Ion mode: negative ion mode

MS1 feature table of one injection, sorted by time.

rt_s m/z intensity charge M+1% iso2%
861 325.173 7.1e0 - - -
861 691.530 6.9e0 - - -
863 293.167 1.3e1 - - -
865 113.923 1.5e1 - - -
865 143.893 1.1e1 - - -
866 134.891 2.4e1 - - -
866 342.844 1.0e1 - - -
867 101.926 1.9e1 - - -
867 206.870 7.1e0 - - -
868 143.897 1.3e1 - - -
868 137.006 1.0e1 - - -
868 320.748 1.0e1 - - -
868 362.720 7.1e0 - - -
869 202.888 2.5e1 - - -
869 485.275 2.2e1 - - -
869 146.893 2.2e1 - - -
870 447.240 2.7e1 - - -
870 485.270 2.3e1 - - -
870 240.863 1.9e1 - - -
870 199.843 1.0e1 - - -
870 146.915 8.0e0 - - -
871 101.964 2.1e1 - - -
871 246.850 1.7e1 - - -
872 167.968 1.1e1 - - -
873 126.902 1.0e1 - - -
876 169.876 9.5e0 - - -
876 314.752 9.1e0 - - -
877 112.984 2.1e1 - - -
878 276.778 5.4e0 - - -
880 142.888 2.0e1 - - -
880 832.479 1.4e1 - - -
880 143.892 1.2e1 - - -
880 261.805 9.1e0 - - -
881 202.884 2.6e1 - - -
882 244.848 2.4e1 - - -
882 148.891 8.7e0 - - -
883 102.933 2.3e1 - - -
883 127.926 1.0e1 - - -
884 136.889 1.7e1 - - -
885 102.965 1.2e1 - - -
